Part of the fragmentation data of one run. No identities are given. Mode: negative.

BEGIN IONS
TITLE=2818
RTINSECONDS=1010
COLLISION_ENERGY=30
89.0236 12
99.9240 41
100.9323 100
101.9303 12
130.9437 100
131.9461 14
134.8976 20
200.8508 12
253.2171 15
255.2312 31
279.2319 15
281.2523 14
283.2665 38
307.2248 12
660.4654 15
716.5423 13
717.5660 15
795.5884 15
END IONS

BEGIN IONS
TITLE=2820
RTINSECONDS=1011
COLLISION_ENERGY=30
89.0245 13
99.9281 29
100.9335 100
101.9319 12
130.9432 80
134.8927 14
200.8586 11
227.2039 9
253.2189 12
255.2313 22
279.2426 10
281.2481 9
283.2656 35
307.2306 12
660.4741 15
661.4755 9
699.4958 10
797.6127 9
END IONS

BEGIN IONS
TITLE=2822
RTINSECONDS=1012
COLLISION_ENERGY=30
89.0247 10
92.9272 14
94.9214 10
99.9265 37
100.9320 100
101.9362 12
130.9425 74
134.8909 21
200.8565 11
253.2124 16
255.2312 22
279.2354 18
281.2540 16
283.2666 44
459.3213 12
660.4537 30
716.5138 11
797.5955 10
END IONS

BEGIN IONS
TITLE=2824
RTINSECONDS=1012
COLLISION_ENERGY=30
89.0265 10
92.9275 12
94.9250 9
99.9247 31
100.9327 100
101.9353 12
130.9424 63
131.9452 10
134.8949 17
253.2197 12
255.2314 20
279.2290 11
281.2478 9
283.2661 32
307.2301 11
660.4702 20
759.6127 10
795.5956 13
END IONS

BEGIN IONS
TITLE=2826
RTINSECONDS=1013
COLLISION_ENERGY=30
92.9279 15
94.9259 14
99.9237 30
100.9329 100
101.9323 12
130.9435 93
131.9421 12
134.8920 14
253.2154 14
255.2328 32
279.2385 13
281.2515 19
283.2655 46
307.2346 12
660.4624 21
759.6224 11
795.5941 16
797.5922 10
END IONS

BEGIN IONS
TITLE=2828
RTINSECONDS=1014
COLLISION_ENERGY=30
89.0272 11
92.9265 15
99.9240 35
100.9325 100
101.9294 13
130.9426 73
131.9437 11
134.8909 15
253.2176 15
255.2411 21
279.2341 11
281.2504 14
283.2643 38
307.2204 11
660.4649 13
661.4481 9
759.6252 8
795.6005 12
END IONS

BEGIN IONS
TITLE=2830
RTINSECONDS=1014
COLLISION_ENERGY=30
89.0207 9
92.9280 19
94.9271 12
99.9253 33
100.9314 100
101.9316 15
130.9440 72
134.8912 21
253.2174 10
255.2341 24
279.2261 9
281.2471 13
283.2614 39
660.4536 11
688.4844 9
759.6201 11
795.5994 9
796.5951 11
END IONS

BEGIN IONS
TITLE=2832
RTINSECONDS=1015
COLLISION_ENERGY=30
89.0241 11
92.9272 21
94.9241 15
99.9227 39
100.9324 100
101.9300 15
130.9425 74
134.8920 26
253.2212 15
255.2327 26
279.2324 13
281.2486 17
283.2675 43
284.2648 13
307.2294 15
660.4589 13
688.4915 14
796.5947 13
END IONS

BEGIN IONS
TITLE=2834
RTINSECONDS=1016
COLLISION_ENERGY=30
92.9293 19
94.9228 11
99.9273 23
100.9328 100
101.9339 10
130.9431 60
131.9426 9
134.8943 15
253.2115 16
255.2348 18
279.2379 12
281.2482 12
283.2610 35
307.2284 13
688.4962 12
759.6071 10
795.5853 18
796.5821 9
END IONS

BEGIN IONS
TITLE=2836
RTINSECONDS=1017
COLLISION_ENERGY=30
92.9278 25
94.9253 14
99.9263 29
100.9327 100
101.9330 14
130.9442 77
131.9405 15
134.8952 15
253.2136 15
255.2343 24
279.2300 12
281.2481 19
283.2681 39
459.3212 12
688.4861 18
795.5918 23
796.5836 12
797.5948 15
END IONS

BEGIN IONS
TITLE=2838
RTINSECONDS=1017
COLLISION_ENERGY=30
89.0219 13
92.9304 30
94.9272 20
99.9243 36
100.9333 100
101.9318 15
130.9436 75
131.9396 10
134.8880 12
253.2140 20
255.2318 26
279.2222 11
281.2483 13
283.2645 38
686.4577 14
688.5027 17
753.5418 10
795.5918 14
END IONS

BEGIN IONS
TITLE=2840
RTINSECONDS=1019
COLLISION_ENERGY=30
89.0240 15
92.9277 23
94.9261 14
99.9243 27
100.9327 100
101.9350 12
130.9442 59
134.8915 10
253.2138 30
255.2290 23
279.2346 13
281.2481 13
283.2635 27
686.4762 35
687.4766 13
688.4939 18
742.5507 12
795.5874 18
END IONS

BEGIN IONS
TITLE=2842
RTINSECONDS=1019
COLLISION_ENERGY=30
89.0254 11
92.9257 16
94.9243 16
99.9262 31
100.9324 100
101.9343 11
130.9422 68
131.9467 12
134.8918 11
200.8527 11
217.0450 10
253.2145 32
255.2336 21
281.2488 12
283.2599 31
686.4707 29
687.4735 15
688.4929 11
END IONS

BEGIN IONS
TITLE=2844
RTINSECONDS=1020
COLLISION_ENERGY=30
59.0157 63
89.0234 34
92.9302 26
100.9330 46
102.9538 54
104.9526 20
112.9861 61
116.9740 22
126.9993 96
130.9431 38
141.0136 100
253.2115 45
255.2340 34
281.2508 25
283.2622 38
459.3215 19
686.4694 32
688.4982 25
END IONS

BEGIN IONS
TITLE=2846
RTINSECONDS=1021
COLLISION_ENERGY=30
59.0141 16
112.9836 9
116.9727 7
127.0006 46
141.0150 100
209.0060 10
223.0185 14
276.9891 7
291.0053 14
305.0247 23
358.9955 7
373.0096 13
387.0262 13
455.0149 6
469.0317 7
686.4802 8
699.4810 6
759.6211 7
END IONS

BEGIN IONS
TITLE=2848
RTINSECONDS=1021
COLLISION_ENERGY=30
59.0146 11
126.9988 30
141.0138 100
142.0199 5
209.0022 6
223.0171 16
291.0052 11
305.0206 23
320.9991 4
373.0070 6
387.0251 14
403.0008 5
469.0283 5
485.0035 4
END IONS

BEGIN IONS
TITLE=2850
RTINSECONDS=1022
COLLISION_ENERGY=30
59.0144 9
126.9997 22
141.0143 100
142.0216 5
156.9899 5
209.0037 4
223.0180 17
291.0064 8
305.0224 20
320.9938 7
373.0107 5
387.0283 9
402.9988 7
END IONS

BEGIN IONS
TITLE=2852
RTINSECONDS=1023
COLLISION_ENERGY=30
59.0148 13
126.9989 30
141.0154 100
142.0177 5
156.9874 8
209.0056 5
223.0194 17
238.9948 6
291.0047 7
305.0232 16
306.9797 6
321.0003 10
336.9732 4
373.0109 4
387.0255 8
388.9825 6
403.0002 7
418.9781 5
END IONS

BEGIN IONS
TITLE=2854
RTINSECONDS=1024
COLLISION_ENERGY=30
59.0136 14
112.9845 7
127.0001 40
141.0153 100
142.9743 6
156.9887 11
209.0059 7
217.0033 6
223.0195 13
238.9925 7
291.0076 7
305.0237 10
306.9839 7
320.9954 9
388.9891 6
403.0010 7
404.9673 5
418.9730 6
END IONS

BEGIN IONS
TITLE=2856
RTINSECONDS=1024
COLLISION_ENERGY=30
59.0149 20
112.9861 13
126.9993 55
141.0156 100
142.9704 11
156.9906 18
202.9864 11
209.0018 6
216.9997 24
223.0193 10
238.9865 8
291.0061 7
299.0030 9
305.0203 9
306.9848 9
320.9937 8
322.9568 7
403.0144 5
END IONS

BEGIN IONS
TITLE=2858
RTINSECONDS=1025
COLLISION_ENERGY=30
59.0128 18
112.9850 12
126.9977 49
141.0151 65
142.9737 17
156.9848 20
158.9901 12
173.0104 12
174.9879 13
187.0045 11
188.9679 13
201.0226 18
202.9895 53
217.0019 100
284.9890 16
299.0050 21
360.9715 12
374.9960 19
END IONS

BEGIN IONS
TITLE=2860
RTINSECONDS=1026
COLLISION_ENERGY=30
59.0150 17
131.0812 9
142.9657 11
156.9794 20
158.9964 13
173.0119 18
174.9908 17
188.9683 21
201.0237 12
202.9855 64
217.0024 100
218.0107 8
284.9940 12
346.9558 15
360.9792 43
374.9878 43
518.9652 11
532.9739 11
END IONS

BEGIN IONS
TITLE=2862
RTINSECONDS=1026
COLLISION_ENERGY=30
59.0136 11
144.9863 7
156.9808 18
158.9955 15
160.9771 9
173.0115 21
174.9892 15
188.9689 18
202.9860 68
217.0010 100
346.9647 19
359.0094 7
360.9767 43
374.9931 48
504.9487 12
518.9730 19
532.9764 18
676.9583 10
END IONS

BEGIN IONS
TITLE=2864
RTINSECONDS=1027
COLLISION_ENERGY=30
59.0135 13
144.9813 8
156.9812 17
158.9992 12
173.0122 15
174.9892 14
188.9717 22
202.9873 61
217.0016 100
346.9620 21
360.9754 46
374.9928 57
504.9483 17
518.9605 21
532.9840 21
662.9349 11
676.9603 16
690.9760 14
END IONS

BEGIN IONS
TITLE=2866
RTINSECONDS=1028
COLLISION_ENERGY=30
59.0155 11
156.9802 16
158.9966 12
173.0092 17
174.9918 16
188.9716 25
202.9862 69
217.0022 100
346.9605 23
360.9763 48
374.9944 55
504.9522 12
518.9623 20
532.9874 21
662.9395 10
676.9539 18
690.9729 10
820.9340 8
END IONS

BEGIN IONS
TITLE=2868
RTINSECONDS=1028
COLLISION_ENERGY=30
59.0143 12
156.9803 17
158.9988 10
173.0108 17
174.9895 15
188.9702 19
202.9859 61
217.0016 100
218.0020 8
346.9571 19
360.9737 47
374.9913 44
504.9445 12
518.9621 22
532.9792 22
676.9501 14
690.9640 11
834.9404 8
END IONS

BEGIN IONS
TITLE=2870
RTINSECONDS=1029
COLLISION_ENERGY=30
59.0143 15
156.9807 15
158.9956 13
173.0111 20
174.9899 17
188.9701 24
202.9861 76
217.0026 100
218.0027 10
346.9561 20
360.9749 43
374.9919 43
504.9550 11
518.9686 21
532.9838 18
662.9321 9
676.9634 10
690.9606 10
END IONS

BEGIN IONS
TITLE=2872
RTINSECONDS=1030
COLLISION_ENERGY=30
59.0154 18
144.9800 11
156.9805 21
158.9957 14
173.0097 14
174.9888 19
188.9673 33
202.9868 85
217.0025 100
218.0032 11
332.9450 10
346.9561 27
360.9744 57
374.9936 46
375.9790 13
504.9472 13
518.9697 25
532.9760 18
END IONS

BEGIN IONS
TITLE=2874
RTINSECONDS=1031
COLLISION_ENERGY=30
59.0160 22
156.9804 15
158.9991 14
160.9770 9
173.0088 13
174.9863 16
188.9720 26
202.9863 71
217.0007 100
332.9435 9
346.9630 19
360.9707 42
374.9895 47
375.9661 11
504.9508 12
518.9617 11
532.9737 11
676.9515 12
END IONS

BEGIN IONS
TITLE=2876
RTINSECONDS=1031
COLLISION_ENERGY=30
59.0129 27
156.9809 15
158.9958 13
173.0108 20
173.9721 13
174.9907 14
188.9712 35
202.9851 88
217.0030 100
218.0012 10
332.9439 9
346.9637 27
360.9785 42
361.9591 9
374.9917 39
504.9426 12
518.9557 18
532.9877 12
END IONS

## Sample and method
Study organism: Drosophila melanogaster
MS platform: Waters Xevo QTofMS
Run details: sex: male; genotype: wild-type; organism: Drosophila melanogaster; age: 7 days; straine: w1118
Data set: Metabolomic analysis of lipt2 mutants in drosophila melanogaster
